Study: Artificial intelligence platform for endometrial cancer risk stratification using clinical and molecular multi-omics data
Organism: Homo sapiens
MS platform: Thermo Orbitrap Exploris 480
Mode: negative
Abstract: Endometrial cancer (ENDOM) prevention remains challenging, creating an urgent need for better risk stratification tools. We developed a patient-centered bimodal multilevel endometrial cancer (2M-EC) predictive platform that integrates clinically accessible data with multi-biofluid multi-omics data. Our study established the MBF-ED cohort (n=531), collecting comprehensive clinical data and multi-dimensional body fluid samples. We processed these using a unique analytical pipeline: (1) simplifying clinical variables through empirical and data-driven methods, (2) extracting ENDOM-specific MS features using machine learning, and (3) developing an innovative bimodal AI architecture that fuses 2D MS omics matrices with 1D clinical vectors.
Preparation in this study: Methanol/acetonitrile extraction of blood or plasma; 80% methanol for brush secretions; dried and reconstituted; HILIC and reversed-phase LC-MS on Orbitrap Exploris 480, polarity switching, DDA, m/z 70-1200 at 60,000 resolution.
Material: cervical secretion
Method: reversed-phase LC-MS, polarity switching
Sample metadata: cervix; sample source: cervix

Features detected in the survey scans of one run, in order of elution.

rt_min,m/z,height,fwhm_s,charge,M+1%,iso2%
7.29,445.296,4.0e5,4,-,-,-
7.29,225.186,3.8e5,4,-,-,-
7.29,481.365,3.3e5,5,1,35,-
7.29,516.294,3.1e5,4,-,-,-
7.29,612.313,3.0e5,4,-,-,-
7.30,313.238,1.7e6,5,-,-,-
7.30,471.134,1.5e6,4,1,27,63
7.30,395.190,1.3e6,5,1,26,-
7.30,186.113,9.4e5,5,-,-,-
7.30,390.240,7.7e5,3,1,28,-
7.30,290.212,4.9e5,4,-,-,-
7.30,179.108,4.3e5,4,-,-,-
7.30,430.296,3.7e5,4,-,-,-
7.30,567.317,3.7e5,4,1,39,-
7.30,368.244,2.7e5,5,-,-,-
7.30,327.265,2.6e5,4,-,-,-
7.31,235.170,1.7e6,3,1,16,-
7.32,223.134,2.3e6,4,1,13,-
7.32,289.106,1.4e6,4,1,16,-
7.32,275.165,1.1e6,5,1,19,-
7.32,222.077,4.6e5,3,-,-,-
7.32,371.109,3.8e5,3,-,-,-
7.33,391.285,2.7e6,4,1,30,-
7.33,605.166,1.4e6,5,1,38,11
7.33,202.108,4.6e5,4,-,-,-
7.33,424.232,4.1e5,11,1,26,-
7.33,155.108,3.1e5,5,-,-,-
7.33,245.116,3.0e5,4,-,-,-
7.33,473.288,2.9e5,3,-,-,-
7.33,179.144,2.7e5,5,-,-,-
7.33,335.186,2.6e5,4,-,-,-
7.35,116.921,8.8e5,17,-,-,-
7.35,377.268,5.9e5,5,1,28,-
7.35,627.149,3.1e5,4,-,-,-
7.35,264.130,2.6e5,15,-,-,-
7.36,193.123,1.8e6,4,-,-,-
7.36,101.934,1.7e6,11,-,-,-
7.36,360.275,9.0e5,3,-,-,-
7.36,350.246,5.8e5,3,-,-,-
7.36,348.231,4.7e5,5,-,-,-
7.36,315.273,3.4e5,3,-,-,-
7.36,215.165,3.1e5,4,-,-,-
7.37,233.103,1.5e6,3,-,-,-
7.37,243.196,6.8e5,4,-,-,-
7.37,358.260,6.4e5,5,-,-,-
7.37,170.119,3.1e5,4,-,-,-
7.38,287.223,4.9e5,5,-,-,-
7.38,325.148,4.8e5,9,1,23,-
7.38,219.175,2.8e5,5,-,-,-
7.39,285.126,1.3e6,5,1,17,-
7.40,399.221,1.0e6,7,1,23,-
7.40,300.254,8.6e5,3,1,17,-
7.40,481.281,3.5e5,4,-,-,-
7.40,248.165,2.6e5,3,-,-,-
7.41,677.223,1.3e6,3,1,37,10
7.41,283.101,4.0e5,5,-,-,-
7.41,431.316,3.9e5,3,-,-,-
7.41,335.223,3.4e5,7,-,-,-
7.42,265.157,4.5e5,5,-,-,-
7.44,266.103,4.8e5,3,-,-,-
7.44,485.327,3.9e5,4,-,-,-
7.45,172.098,3.6e5,6,-,-,-
7.45,337.133,3.0e5,3,-,-,-
7.46,360.276,1.4e6,3,1,22,-
7.46,377.266,1.1e6,3,1,14,-
7.46,350.246,9.6e5,3,1,18,-
7.46,541.386,6.1e5,11,1,30,-
7.46,275.165,5.8e5,4,-,-,-
7.46,530.310,5.5e5,5,-,-,-
7.46,571.396,2.6e5,6,-,-,-
7.47,498.289,1.4e6,5,1,30,-
7.47,307.191,1.3e6,4,1,21,-
7.47,249.186,5.3e5,7,-,-,-
7.47,327.163,2.5e5,18,-,-,-
7.48,369.174,2.0e6,6,1,24,-
7.48,533.143,4.2e5,3,-,-,-
7.49,251.114,2.8e6,4,-,-,-
7.49,239.067,1.1e6,4,-,-,-
7.49,358.260,9.3e5,4,1,12,-
7.49,339.165,8.9e5,5,1,21,-
7.49,329.137,6.2e5,4,-,-,-
7.49,234.103,5.1e5,3,-,-,-
7.49,129.976,4.3e5,105,-,-,-
7.49,375.250,4.3e5,5,-,-,-
7.49,353.182,4.1e5,3,-,-,-
7.49,207.051,3.2e5,3,-,-,-
7.49,511.375,2.7e5,5,-,-,-
7.50,311.223,2.6e6,5,1,17,-
7.50,348.231,5.6e5,4,-,-,-
7.50,342.265,5.6e5,4,-,-,-
7.50,241.181,5.3e5,5,1,20,-
7.50,257.176,4.1e5,5,-,-,-
7.50,398.937,3.8e5,4,-,-,-
7.50,386.255,3.5e5,5,-,-,-
7.50,529.386,3.0e5,5,-,-,-
7.50,253.111,2.9e5,3,-,-,-
7.51,292.228,2.2e6,6,1,21,-
7.51,309.207,4.6e5,8,-,-,-
7.51,301.121,3.8e5,5,-,-,-
7.51,403.132,2.7e5,3,-,-,-
